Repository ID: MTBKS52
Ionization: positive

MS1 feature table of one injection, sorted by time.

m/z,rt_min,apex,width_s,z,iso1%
139.993,13.23,9.7e1,28,-,-
100.010,13.23,1.8e1,6,-,-
108.961,13.24,1.2e1,5,-,-
138.994,13.25,1.4e1,6,-,-
165.991,13.26,3.4e1,11,-,-
108.965,13.26,1.5e1,3,-,-
245.884,13.26,1.4e1,4,-,-
110.018,13.28,4.1e1,24,-,-
419.249,13.28,1.2e1,3,-,-
185.998,13.28,9.2e0,4,-,-
165.985,13.29,2.9e1,6,-,-
100.509,13.30,6.8e1,36,-,-
140.957,13.30,2.7e1,5,-,-
566.204,13.30,7.1e0,2,-,-
102.086,13.31,6.9e0,6,-,-
159.977,13.31,5.1e0,9,-,-
243.891,13.32,2.4e1,4,-,-
101.070,13.34,2.3e1,11,-,-
142.998,13.34,2.2e1,4,-,-
100.009,13.34,2.1e1,4,-,-
353.282,13.34,1.4e1,4,-,-
158.964,13.35,3.2e1,6,-,-
114.077,13.35,9.1e0,3,-,-
243.899,13.36,3.2e1,5,-,-
102.033,13.36,1.1e1,6,-,-
151.974,13.37,1.0e1,6,-,-
184.988,13.38,7.4e1,4,-,-
112.518,13.38,3.8e1,3,-,-
128.955,13.38,2.0e1,9,-,-
241.890,13.39,2.7e1,5,-,-
155.977,13.39,7.1e0,5,-,-
487.366,13.40,5.0e1,9,-,-
526.422,13.40,1.9e1,4,-,-
143.963,13.42,6.5e1,17,-,-
113.967,13.42,3.5e1,11,-,-
338.284,13.45,7.4e1,15,-,-
165.992,13.45,4.1e1,14,-,-
142.990,13.45,2.6e1,4,-,-
138.978,13.46,2.0e1,10,-,-
124.979,13.46,3.8e0,4,-,-
466.421,13.47,8.1e0,3,-,-
143.968,13.50,5.9e1,4,-,-
115.967,13.50,3.4e1,5,-,-
458.236,13.50,2.5e1,5,-,-
241.896,13.50,2.8e1,3,-,-
124.959,13.50,9.3e0,8,-,-
182.971,13.51,7.2e1,2,-,-
263.245,13.51,3.3e1,4,-,-
554.536,13.51,1.1e1,4,-,-
100.956,13.51,6.1e0,3,-,-
536.545,13.52,7.1e0,5,-,-
491.176,13.53,4.4e1,5,-,-
196.001,13.53,1.6e1,7,-,-
245.887,13.53,1.5e1,6,-,-
108.019,13.53,9.1e0,2,-,-
397.058,13.53,6.1e0,4,-,-
140.996,13.54,4.4e1,4,-,-
473.219,13.55,1.4e1,6,-,-
101.508,13.55,1.4e1,6,-,-
184.993,13.56,8.6e1,13,-,-
606.572,13.56,1.1e1,4,-,-
417.241,13.56,8.0e1,10,-,-
223.993,13.56,5.1e1,3,-,-
139.991,13.57,1.1e2,11,-,-
341.265,13.57,1.1e1,4,-,-
510.498,13.57,8.1e0,6,-,-
143.961,13.58,5.7e1,4,-,-
100.013,13.58,2.3e1,3,-,-
538.520,13.58,1.6e1,3,-,-
578.527,13.58,9.4e0,5,-,-
124.968,13.59,1.1e1,5,-,-
491.178,13.61,3.8e1,3,-,-
115.966,13.61,2.9e1,5,-,-
145.957,13.61,2.4e1,5,-,-
101.071,13.61,2.3e1,11,-,-
158.967,13.62,3.0e1,4,-,-
101.010,13.62,1.1e1,5,-,-
241.884,13.63,2.0e1,3,-,-
223.992,13.64,6.2e1,5,-,-
245.878,13.64,1.7e1,4,-,-
225.008,13.64,8.8e0,5,-,-
602.556,13.64,5.1e0,6,-,-
186.991,13.65,3.3e1,4,-,-
112.973,13.65,9.1e0,4,-,-
108.970,13.65,8.4e0,7,-,-
182.969,13.66,8.5e1,10,-,-
128.955,13.66,1.4e1,10,-,-
658.530,13.66,7.1e0,5,-,-
143.966,13.66,7.5e1,5,-,-
452.423,13.66,1.4e1,6,-,-
158.971,13.67,2.8e1,5,-,-
114.077,13.67,1.3e1,7,-,-
151.987,13.67,1.2e1,5,-,-
746.587,13.68,5.1e0,4,-,-
418.235,13.69,1.3e1,3,-,-
126.966,13.69,1.2e1,7,-,-
161.964,13.69,4.1e0,3,-,-
554.568,13.70,1.3e1,3,-,-
335.246,13.70,1.3e1,5,-,-
488.379,13.70,1.0e1,5,-,-
241.878,13.71,2.0e1,4,-,-
183.979,13.71,1.3e1,4,-,-
153.960,13.71,9.1e0,7,-,-
184.989,13.72,8.6e1,3,-,-
507.431,13.72,1.4e1,6,-,-
179.000,13.72,1.7e1,4,-,-
110.020,13.73,3.0e1,7,-,-
490.448,13.73,1.0e1,3,-,-
154.966,13.74,3.7e1,3,-,-
113.014,13.74,3.6e1,6,-,-
622.623,13.74,1.4e1,4,-,-
839.577,13.74,1.0e1,4,-,-
125.961,13.75,1.1e1,4,-,-
186.984,13.76,4.5e1,9,-,-
506.475,13.76,1.1e1,7,-,-
114.014,13.77,8.1e0,5,-,-
144.984,13.78,2.0e1,6,-,-
100.012,13.78,2.3e1,11,-,-
480.465,13.78,7.1e0,4,-,-
185.994,13.80,6.4e0,3,-,-
141.987,13.82,5.1e1,4,-,-
143.966,13.83,6.7e1,6,-,-
313.913,13.83,1.7e1,5,-,-
520.482,13.83,8.1e0,5,-,-
184.990,13.83,8.5e1,6,-,-
417.251,13.83,3.7e1,3,-,-
137.970,13.83,2.1e1,4,-,-
242.895,13.84,8.1e0,5,-,-
679.438,13.85,9.1e0,6,-,-
146.980,13.85,8.1e0,5,-,-
293.887,13.86,8.1e0,7,-,-
184.991,13.87,8.2e1,15,-,-
158.962,13.87,2.3e1,5,-,-
117.965,13.87,1.6e1,4,-,-
154.973,13.88,3.7e1,5,-,-
751.501,13.88,1.0e1,5,-,-
139.992,13.88,1.1e2,13,-,-
541.548,13.88,4.1e0,5,-,-
182.970,13.89,9.4e1,12,-,-
141.000,13.89,5.2e1,5,-,-
363.314,13.89,1.5e1,5,-,-
608.668,13.89,1.1e1,4,-,-
676.669,13.89,8.4e0,5,-,-
223.991,13.90,6.0e1,3,-,-
125.975,13.90,1.5e1,7,-,-
426.397,13.91,9.1e0,5,-,-
143.964,13.93,7.2e1,20,-,-
223.997,13.93,6.3e1,8,-,-
663.468,13.93,1.8e1,5,-,-
506.262,13.94,6.5e1,4,-,-
195.993,13.94,2.0e1,3,-,-
484.258,13.94,9.9e0,4,-,-
112.520,13.94,3.5e1,10,-,-
110.018,13.94,3.3e1,9,-,-
355.292,13.94,1.8e1,4,-,-
568.615,13.94,1.7e1,4,-,-
115.968,13.96,4.5e1,11,-,-
140.959,13.96,2.4e1,7,-,-
592.573,13.96,1.9e1,4,-,-
530.467,13.96,9.3e0,3,-,-
139.990,13.97,1.1e2,9,-,-
186.984,13.97,4.4e1,6,-,-
491.293,13.97,2.5e1,4,-,-
580.584,13.97,2.1e1,8,-,-
141.980,13.98,7.3e1,6,-,-
154.970,13.98,3.1e1,4,-,-
100.012,13.98,2.1e1,11,-,-
100.961,13.98,1.7e1,7,-,-
114.077,13.98,9.7e0,4,-,-
1009.515,13.99,9.1e0,4,-,-
140.995,13.99,5.5e1,6,-,-
270.100,13.99,5.2e1,4,-,-
594.610,13.99,1.8e1,7,-,-
178.992,13.99,1.3e1,5,-,-
147.951,13.99,8.1e0,4,-,-
141.000,14.00,5.1e1,8,-,-
987.511,14.01,2.0e1,5,-,-
554.564,14.01,1.4e1,5,-,-
302.982,14.02,6.8e1,5,-,-
138.976,14.02,1.5e1,5,-,-
527.233,14.03,2.9e1,7,-,-
196.004,14.03,1.6e1,4,-,-
114.030,14.03,7.2e0,4,-,-
602.599,14.04,9.1e0,3,-,-
155.985,14.04,8.1e0,6,-,-
337.279,14.05,7.6e1,5,-,-
154.973,14.05,3.5e1,9,-,-
115.962,14.05,2.2e1,5,-,-
101.504,14.05,9.1e0,6,-,-
636.605,14.05,6.1e0,4,-,-
290.617,14.05,4.5e1,7,-,-
110.024,14.05,2.3e1,4,-,-
506.503,14.05,1.1e1,3,-,-
302.979,14.06,7.1e1,3,-,-
578.200,14.06,6.9e1,8,-,-
448.243,14.06,6.1e1,5,-,-
445.114,14.06,1.4e1,4,-,-
639.130,14.07,3.2e1,10,-,-
478.442,14.07,1.9e1,8,-,-
746.566,14.07,1.4e1,3,-,-
114.015,14.07,1.4e1,7,-,-
604.646,14.07,9.1e0,4,-,-
101.006,14.07,8.0e0,8,-,-
111.522,14.08,6.7e1,54,-,-
550.528,14.08,2.5e1,3,-,-
490.441,14.08,1.7e1,4,-,-
609.178,14.08,1.6e1,5,-,-
465.422,14.08,1.2e1,5,-,-
102.036,14.08,7.1e0,4,-,-
491.272,14.09,2.5e1,6,-,-
482.445,14.09,2.0e1,3,-,-
117.968,14.09,1.3e1,6,-,-
506.267,14.10,1.0e2,6,-,-
965.567,14.10,5.6e1,9,-,-
263.248,14.10,3.2e1,4,-,-
483.282,14.10,8.4e1,8,-,-
223.987,14.10,4.5e1,6,-,-
966.549,14.10,3.5e1,17,-,-
355.288,14.11,2.9e1,5,-,-
663.500,14.11,9.1e0,4,-,-
138.982,14.12,2.8e1,7,-,-
516.469,14.12,1.3e1,5,-,-
139.991,14.13,9.4e1,5,-,-
270.101,14.14,6.1e1,8,-,-
290.612,14.14,3.6e1,5,-,-
304.976,14.14,3.1e1,7,-,-
566.573,14.14,2.5e1,8,-,-
144.981,14.14,1.6e1,3,-,-
541.189,14.15,8.5e1,4,-,-
117.960,14.15,1.5e1,7,-,-
927.242,14.16,1.0e1,5,-,-
101.071,14.16,2.5e1,6,-,-
468.455,14.17,2.5e1,5,-,-
110.021,14.18,2.8e1,15,-,-
156.999,14.18,1.4e1,8,-,-
428.411,14.18,9.1e0,6,-,-
531.425,14.20,5.5e1,4,-,-
154.985,14.20,2.1e1,4,-,-
674.657,14.20,1.0e1,6,-,-
492.463,14.21,2.4e1,3,-,-
464.455,14.21,1.2e1,5,-,-
467.262,14.21,1.2e1,4,-,-
112.520,14.21,3.7e1,11,-,-
271.097,14.22,3.0e1,4,-,-
115.970,14.22,2.8e1,3,-,-
576.560,14.22,2.6e1,3,-,-
478.430,14.22,2.5e1,11,-,-
223.993,14.23,6.2e1,7,-,-
537.186,14.23,4.0e1,4,-,-
578.201,14.24,6.5e1,5,-,-
113.017,14.24,3.5e1,11,-,-
580.210,14.24,2.9e1,5,-,-
541.193,14.25,6.7e1,8,-,-
223.997,14.25,6.1e1,5,-,-
965.550,14.25,5.0e1,5,-,-
592.586,14.25,2.9e1,3,-,-
518.475,14.25,2.2e1,4,-,-
621.601,14.25,7.2e0,4,-,-
711.481,14.26,2.9e1,5,-,-
466.436,14.26,2.8e1,4,-,-
506.457,14.26,2.5e1,5,-,-
568.590,14.26,1.8e1,5,-,-
483.280,14.27,7.8e1,6,-,-
114.014,14.27,1.1e1,3,-,-
290.614,14.27,4.5e1,5,-,-
100.012,14.27,2.5e1,9,-,-
142.998,14.28,2.3e1,6,-,-
128.957,14.28,9.6e0,5,-,-
114.077,14.28,9.5e0,5,-,-
137.968,14.29,2.8e1,5,-,-
504.459,14.29,2.2e1,8,-,-
478.443,14.30,2.8e1,5,-,-
113.965,14.30,1.7e1,3,-,-
624.621,14.30,1.1e1,3,-,-
223.992,14.31,6.2e1,4,-,-
270.103,14.32,5.7e1,4,-,-
468.439,14.32,2.3e1,3,-,-
466.266,14.32,4.4e1,6,-,-
355.284,14.32,2.5e1,6,-,-
291.614,14.32,1.7e1,7,-,-
541.198,14.33,8.6e1,8,-,-
145.959,14.33,2.9e1,8,-,-
534.509,14.33,2.7e1,7,-,-
158.963,14.33,1.7e1,6,-,-
188.993,14.33,8.1e0,2,-,-
141.982,14.34,8.0e1,5,-,-
580.584,14.34,3.4e1,3,-,-
639.118,14.34,2.4e1,4,-,-
165.981,14.34,1.4e1,3,-,-
1023.451,14.34,8.1e0,7,-,-
258.913,14.34,6.8e0,5,-,-
302.985,14.35,7.5e1,6,-,-
443.343,14.36,5.7e1,4,-,-
594.594,14.36,2.5e1,6,-,-
709.120,14.36,1.9e1,4,-,-
527.246,14.37,4.2e1,5,-,-
496.475,14.37,2.9e1,6,-,-
536.536,14.37,2.7e1,8,-,-
551.489,14.37,1.2e1,4,-,-
143.966,14.38,6.0e1,4,-,-
112.517,14.38,3.8e1,5,-,-
966.508,14.38,1.8e1,8,-,-
484.271,14.38,1.8e1,4,-,-
605.579,14.38,1.4e1,6,-,-
448.251,14.38,4.2e1,11,-,-
138.983,14.38,1.9e1,3,-,-
565.571,14.38,1.4e1,7,-,-
184.991,14.39,8.3e1,6,-,-
100.509,14.39,8.3e1,65,-,-
141.003,14.39,4.7e1,7,-,-
580.217,14.39,2.7e1,3,-,-
590.562,14.40,2.8e1,12,-,-
1021.423,14.40,1.3e1,8,-,-
545.361,14.40,7.1e0,5,-,-
140.996,14.41,5.2e1,11,-,-
337.281,14.41,3.0e1,4,-,-
987.546,14.41,2.3e1,4,-,-
624.640,14.41,1.5e1,4,-,-
505.485,14.41,1.5e1,4,-,-
113.020,14.42,3.9e1,8,-,-
604.600,14.42,2.5e1,5,-,-
125.967,14.42,1.1e1,4,-,-
101.505,14.42,1.0e1,4,-,-
550.532,14.43,3.4e1,3,-,-
523.496,14.43,1.5e1,6,-,-
547.557,14.43,8.4e0,5,-,-
466.432,14.43,2.9e1,3,-,-
606.593,14.43,2.7e1,6,-,-
532.502,14.43,2.7e1,3,-,-
182.968,14.44,1.0e2,21,-,-
186.987,14.44,3.5e1,7,-,-
100.007,14.44,1.3e1,5,-,-
667.650,14.44,7.1e0,5,-,-
141.973,14.45,5.2e1,3,-,-
568.588,14.45,3.1e1,10,-,-
101.073,14.45,3.1e1,16,-,-
622.607,14.45,2.1e1,5,-,-
646.644,14.45,2.0e1,4,-,-
223.991,14.46,5.9e1,5,-,-
676.676,14.46,2.1e1,6,-,-
114.080,14.46,1.2e1,6,-,-
143.963,14.47,7.7e1,10,-,-
466.437,14.47,3.6e1,5,-,-
101.511,14.48,1.3e1,6,-,-
110.019,14.49,2.2e1,9,-,-
113.017,14.49,3.3e1,4,-,-
636.643,14.49,2.4e1,7,-,-
112.518,14.50,3.3e1,5,-,-
141.978,14.51,8.8e1,5,-,-
518.471,14.51,3.6e1,5,-,-
521.480,14.51,1.6e1,6,-,-
223.998,14.52,6.4e1,4,-,-
478.448,14.52,2.6e1,4,-,-
628.572,14.52,1.5e1,5,-,-
312.271,14.53,5.3e1,4,-,-
483.523,14.53,1.6e1,3,-,-
417.231,14.54,1.9e1,8,-,-
113.964,14.54,1.7e1,14,-,-
532.487,14.54,3.3e1,4,-,-
464.430,14.54,2.7e1,5,-,-
537.198,14.54,1.4e1,3,-,-
494.466,14.56,4.7e1,3,-,-
165.998,14.56,2.7e1,6,-,-
146.983,14.56,9.2e0,5,-,-
184.990,14.57,9.5e1,20,-,-
115.969,14.57,3.0e1,8,-,-
284.921,14.57,2.7e1,7,-,-
579.572,14.57,2.0e1,7,-,-
158.958,14.57,1.1e1,4,-,-
114.082,14.58,1.0e1,4,-,-
141.985,14.59,5.2e1,7,-,-
494.482,14.59,5.2e1,3,-,-
495.477,14.59,2.0e1,5,-,-
642.600,14.59,1.7e1,3,-,-
487.366,14.60,1.9e1,5,-,-
623.641,14.60,1.9e1,3,-,-
626.569,14.60,1.4e1,2,-,-
654.624,14.60,1.3e1,7,-,-
428.417,14.60,1.2e1,3,-,-
583.565,14.60,9.1e0,4,-,-
582.618,14.60,3.4e1,3,-,-
692.674,14.60,1.7e1,2,-,-
556.551,14.60,1.5e1,5,-,-
256.272,14.61,1.1e2,4,-,-
142.989,14.61,1.9e1,3,-,-
672.669,14.61,1.4e1,4,-,-
100.009,14.62,1.7e1,5,-,-
454.460,14.63,2.4e1,7,-,-
138.980,14.63,1.7e1,7,-,-
661.635,14.63,1.0e1,4,-,-
462.402,14.64,1.4e1,6,-,-
616.573,14.65,2.6e1,6,-,-
480.464,14.65,5.2e1,4,-,-
622.631,14.65,4.5e1,4,-,-
656.615,14.65,2.4e1,8,-,-
224.999,14.65,1.6e1,4,-,-
178.993,14.65,1.1e1,3,-,-
486.490,14.65,9.5e0,6,-,-
101.072,14.66,3.9e1,9,-,-
659.297,14.68,5.4e1,6,-,-
